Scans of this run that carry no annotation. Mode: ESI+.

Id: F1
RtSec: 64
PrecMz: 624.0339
mz: [393.9694, 413.9737, 415.9726, 455.9858, 475.9947, 477.9896, 540.0057, 558.0165, 622.0292]
intensity: [4, 6, 4, 4, 5, 6, 11, 6, 100]

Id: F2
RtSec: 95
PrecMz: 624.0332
mz: [331.9549, 393.9711, 475.9917, 477.9875, 540.0052, 622.0289]
intensity: [4, 7, 5, 6, 14, 100]

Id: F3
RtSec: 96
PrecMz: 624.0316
mz: [331.9521, 393.9679, 415.9724, 455.9827, 475.9949, 477.9897, 540.0026, 558.0176, 622.0281]
intensity: [5, 6, 5, 5, 5, 6, 11, 5, 100]

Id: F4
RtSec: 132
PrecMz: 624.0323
mz: [331.9535, 393.9721, 455.9865, 475.9930, 477.9902, 540.0065, 558.0144, 622.0286]
intensity: [4, 6, 5, 5, 6, 13, 5, 100]

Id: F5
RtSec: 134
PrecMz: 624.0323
mz: [393.9711, 455.9850, 475.9924, 477.9906, 540.0041, 558.0224, 622.0284]
intensity: [4, 5, 5, 7, 12, 5, 100]

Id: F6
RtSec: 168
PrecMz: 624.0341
mz: [393.9708, 413.9766, 455.9856, 475.9928, 477.9875, 540.0063, 558.0182, 622.0289]
intensity: [7, 6, 4, 5, 8, 14, 6, 100]

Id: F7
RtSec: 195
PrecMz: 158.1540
mz: [102.0918, 158.1542]
intensity: [19, 100]

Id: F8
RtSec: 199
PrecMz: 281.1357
mz: [203.1039, 204.1062, 221.1152]
intensity: [100, 17, 13]

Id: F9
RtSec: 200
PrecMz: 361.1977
mz: [107.0848, 135.1197, 163.1131, 164.1136, 180.1378, 181.1219, 182.1252, 203.1042, 257.1903, 361.1978]
intensity: [9, 6, 12, 6, 8, 100, 12, 19, 7, 13]

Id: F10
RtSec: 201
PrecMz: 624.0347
mz: [393.9721, 413.9766, 455.9847, 475.9910, 477.9884, 540.0040, 558.0162, 622.0287]
intensity: [6, 5, 6, 5, 7, 10, 4, 100]

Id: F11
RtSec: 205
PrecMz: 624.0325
mz: [393.9687, 413.9780, 455.9862, 475.9913, 477.9870, 540.0056, 558.0175, 622.0295]
intensity: [5, 4, 4, 6, 9, 17, 5, 100]

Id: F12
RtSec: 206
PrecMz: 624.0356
mz: [351.9608, 393.9704, 475.9902, 477.9882, 540.0023, 558.0123, 622.0286]
intensity: [5, 7, 5, 7, 16, 5, 100]

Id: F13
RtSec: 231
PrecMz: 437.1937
mz: [357.2109, 437.1943]
intensity: [4, 100]

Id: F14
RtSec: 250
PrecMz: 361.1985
mz: [147.0610, 173.0903, 199.1539, 237.1105, 275.1619, 346.2137, 359.1893, 359.2649, 361.1978]
intensity: [5, 3, 4, 7, 8, 5, 6, 4, 100]

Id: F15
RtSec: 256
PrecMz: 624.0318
mz: [393.9710, 413.9778, 475.9939, 477.9874, 540.0049, 558.0157, 622.0287]
intensity: [7, 7, 5, 7, 12, 7, 100]

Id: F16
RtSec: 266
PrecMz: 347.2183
mz: [128.0605, 345.1987, 347.2179]
intensity: [4, 13, 100]

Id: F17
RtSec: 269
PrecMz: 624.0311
mz: [331.9532, 413.9724, 475.9918, 477.9909, 540.0033, 558.0201, 622.0302]
intensity: [5, 7, 5, 7, 15, 5, 100]

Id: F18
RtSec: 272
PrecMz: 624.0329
mz: [393.9726, 455.9897, 475.9926, 477.9900, 540.0032, 622.0285]
intensity: [5, 4, 6, 7, 12, 100]

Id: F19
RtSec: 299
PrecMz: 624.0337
mz: [331.9514, 393.9682, 413.9771, 455.9859, 475.9934, 477.9881, 540.0048, 558.0148, 622.0302]
intensity: [8, 7, 7, 5, 7, 6, 12, 9, 100]

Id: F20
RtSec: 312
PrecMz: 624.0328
mz: [413.9764, 415.9722, 455.9845, 475.9954, 540.0056, 622.0292]
intensity: [6, 4, 6, 4, 13, 100]

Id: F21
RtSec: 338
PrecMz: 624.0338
mz: [331.9545, 351.9537, 393.9713, 413.9732, 415.9739, 477.9885, 540.0052, 622.0289, 624.0289]
intensity: [4, 4, 6, 5, 6, 6, 14, 100, 4]

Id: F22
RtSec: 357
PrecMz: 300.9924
mz: [122.0051, 138.9665, 165.9783, 166.9844, 167.9736, 268.0092, 269.0168, 300.9926]
intensity: [5, 3, 74, 19, 8, 3, 4, 100]

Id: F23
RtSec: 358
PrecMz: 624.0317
mz: [322.9738, 323.9769, 324.9728, 393.9690, 455.9871, 475.9907, 477.9883, 540.0051, 558.0170, 622.0295]
intensity: [25, 4, 7, 9, 5, 5, 6, 12, 5, 100]

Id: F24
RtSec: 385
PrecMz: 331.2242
mz: [271.1335, 286.1601, 331.2237]
intensity: [5, 12, 100]

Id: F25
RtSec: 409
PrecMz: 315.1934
mz: [123.0791, 145.1042, 149.0566, 173.1273, 197.1278, 246.1232, 283.2064, 299.1973, 313.2157, 315.1938]
intensity: [6, 7, 6, 4, 7, 6, 5, 6, 7, 100]

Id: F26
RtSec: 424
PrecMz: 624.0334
mz: [289.9435, 331.9561, 393.9718, 413.9778, 455.9854, 477.9903, 540.0042, 558.0178, 622.0286]
intensity: [5, 6, 5, 5, 7, 8, 11, 5, 100]

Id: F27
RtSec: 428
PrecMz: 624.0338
mz: [331.9509, 351.9583, 393.9693, 413.9786, 475.9920, 477.9875, 540.0054, 558.0120, 622.0300, 624.0288]
intensity: [7, 5, 5, 5, 6, 7, 12, 7, 100, 6]

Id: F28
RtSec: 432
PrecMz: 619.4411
mz: [269.9404, 331.9608, 391.9786, 413.9736, 455.9866, 475.9886, 477.9848, 540.0031, 558.0155, 619.4393]
intensity: [26, 25, 25, 28, 26, 29, 77, 100, 29, 28]

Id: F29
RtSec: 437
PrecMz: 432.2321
mz: [105.0699, 194.0958, 298.1574, 299.1608, 310.1588, 360.1804, 374.1896, 375.2070, 414.2177, 432.2330]
intensity: [30, 12, 23, 15, 20, 12, 11, 15, 17, 100]

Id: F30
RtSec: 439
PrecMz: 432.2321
mz: [105.0715, 270.1171, 298.1577, 310.1593, 328.1724, 360.1716, 388.2043, 398.1936, 414.2246, 432.2318]
intensity: [15, 7, 19, 10, 9, 8, 6, 7, 7, 100]

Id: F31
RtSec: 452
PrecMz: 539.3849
mz: [186.1354, 281.1874, 282.1903, 299.1985]
intensity: [7, 100, 28, 37]

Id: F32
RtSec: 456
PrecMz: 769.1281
mz: [396.0592, 397.0615, 398.0565, 399.0544]
intensity: [100, 30, 15, 5]

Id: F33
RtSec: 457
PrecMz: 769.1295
mz: [396.0589, 397.0622, 398.0574]
intensity: [100, 21, 12]

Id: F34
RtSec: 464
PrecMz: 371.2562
mz: [124.0198, 199.0535, 224.0401, 225.0446, 251.0634, 257.0201, 371.2549]
intensity: [5, 4, 100, 8, 5, 56, 4]

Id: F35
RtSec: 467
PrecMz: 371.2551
mz: [91.0560, 199.0456, 224.0400, 225.0475, 257.0208, 258.0207, 371.2582]
intensity: [4, 4, 100, 10, 50, 5, 15]

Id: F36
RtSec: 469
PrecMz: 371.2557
mz: [199.0445, 224.0403, 224.0808, 225.0413, 239.0615, 257.0202, 268.2596, 369.2343, 371.2542]
intensity: [4, 100, 7, 5, 8, 45, 5, 5, 11]

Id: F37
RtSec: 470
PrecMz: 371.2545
mz: [224.0410, 225.0430, 251.0623, 257.0206, 258.0212, 313.2121, 328.2272, 340.0885, 369.2372, 371.2579]
intensity: [100, 6, 6, 56, 8, 5, 7, 5, 6, 22]

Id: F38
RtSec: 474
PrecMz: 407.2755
mz: [105.0702, 123.1184, 133.1033, 141.0770, 151.0754, 151.1108, 177.0854, 302.1561, 405.2515, 407.2761]
intensity: [20, 6, 10, 6, 6, 9, 7, 8, 6, 100]

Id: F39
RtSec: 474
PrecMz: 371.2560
mz: [224.0405, 225.0476, 257.0201, 313.2125, 369.2379, 369.2997, 371.2526]
intensity: [100, 10, 48, 8, 5, 4, 8]

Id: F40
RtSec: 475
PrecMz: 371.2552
mz: [124.0204, 224.0405, 225.0441, 257.0208, 258.0227, 311.2330, 313.2130, 371.2557]
intensity: [4, 100, 7, 35, 5, 11, 17, 7]

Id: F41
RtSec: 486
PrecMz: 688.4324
mz: [272.0721, 325.2098, 325.2714, 326.2221, 327.2289, 328.2372, 329.2451, 345.2433, 384.1924, 385.1956]
intensity: [11, 27, 6, 6, 16, 5, 4, 5, 100, 35]

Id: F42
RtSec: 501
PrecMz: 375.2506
mz: [197.1255, 224.0393, 225.0444, 226.0421, 257.0186, 258.0257, 259.0102, 313.2136, 315.2272, 375.2506]
intensity: [4, 31, 6, 4, 9, 5, 4, 5, 9, 100]

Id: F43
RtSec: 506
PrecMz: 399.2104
mz: [297.2782, 339.2262, 339.2899, 357.9894, 399.2095]
intensity: [4, 8, 5, 5, 100]

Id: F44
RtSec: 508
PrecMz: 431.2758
mz: [145.1027, 312.1685, 315.2280, 390.2237, 429.3794, 431.2762]
intensity: [4, 4, 9, 11, 4, 100]

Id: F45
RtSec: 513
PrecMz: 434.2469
mz: [105.0697, 208.1111, 362.1895, 375.1994, 390.2214, 391.2225, 392.2249, 431.2803, 432.2788, 434.2445]
intensity: [23, 7, 16, 8, 100, 28, 10, 8, 12, 30]

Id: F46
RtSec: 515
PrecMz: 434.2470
mz: [105.0694, 166.0789, 362.1889, 375.1940, 390.2207, 391.2237, 392.2253, 431.2792, 432.2774, 434.2483]
intensity: [20, 7, 10, 15, 100, 33, 8, 6, 11, 24]

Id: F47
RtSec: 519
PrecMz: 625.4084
mz: [301.2194, 329.9639, 353.9629, 393.9696, 541.0067, 558.0114, 622.0281, 623.0300, 623.3901, 625.4031]
intensity: [8, 7, 7, 13, 8, 9, 100, 33, 9, 21]

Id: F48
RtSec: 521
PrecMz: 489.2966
mz: [487.3375, 489.2956]
intensity: [7, 100]

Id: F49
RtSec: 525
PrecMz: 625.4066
mz: [309.9524, 329.9504, 349.9672, 395.9647, 413.9677, 477.9859, 540.0066, 622.0291, 623.0328, 625.4068]
intensity: [7, 10, 8, 7, 7, 7, 9, 100, 26, 21]

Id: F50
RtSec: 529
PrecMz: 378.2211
mz: [105.0701, 106.0742, 180.0788, 181.0864, 182.0962, 183.0987, 194.0976, 274.1577, 300.1774, 378.2211]
intensity: [46, 6, 8, 5, 19, 5, 4, 13, 6, 100]

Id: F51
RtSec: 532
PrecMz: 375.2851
mz: [103.0558, 105.0693, 181.0863, 182.0975, 183.1024, 196.1147, 300.1727, 315.2665, 373.2732, 375.2880]
intensity: [22, 78, 20, 87, 20, 23, 27, 75, 28, 100]

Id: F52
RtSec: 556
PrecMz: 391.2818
mz: [331.2576, 389.2281, 389.2637, 391.2816]
intensity: [10, 4, 6, 100]

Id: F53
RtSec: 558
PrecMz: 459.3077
mz: [343.2603, 379.2807, 391.2755, 459.3077]
intensity: [15, 5, 11, 100]

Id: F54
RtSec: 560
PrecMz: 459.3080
mz: [343.2612, 391.2895, 393.2027, 459.3077]
intensity: [10, 7, 5, 100]

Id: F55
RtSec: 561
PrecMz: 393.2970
mz: [116.9733, 149.0228, 159.0100, 313.1607, 333.2772, 349.1880, 353.1921, 355.1890, 391.2819, 393.2971]
intensity: [4, 4, 3, 4, 10, 3, 3, 3, 34, 100]

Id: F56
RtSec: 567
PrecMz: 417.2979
mz: [357.2758, 358.2788, 359.2807, 417.2967]
intensity: [70, 23, 7, 100]

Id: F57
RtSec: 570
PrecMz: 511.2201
mz: [103.0507, 105.0701, 106.0740, 167.0861, 303.0960, 391.1223, 405.1427, 407.1536, 408.1575, 511.2203]
intensity: [3, 24, 2, 5, 3, 2, 4, 17, 4, 100]

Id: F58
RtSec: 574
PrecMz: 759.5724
mz: [379.2818, 380.2839, 403.2819, 404.2821]
intensity: [100, 22, 47, 18]

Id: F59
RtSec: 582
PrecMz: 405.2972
mz: [345.2733, 403.2810, 403.3394, 405.2958]
intensity: [9, 11, 4, 100]

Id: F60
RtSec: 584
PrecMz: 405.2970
mz: [143.0820, 329.2462, 345.2754, 403.2469, 403.2795, 405.2973]
intensity: [5, 8, 11, 5, 11, 100]

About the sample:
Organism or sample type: Cyanobacteria
Acquired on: maXis
Dataset: Cyanobacteria Plate 32 33 34
Keywords: cyanobacterial extracts
MassIVE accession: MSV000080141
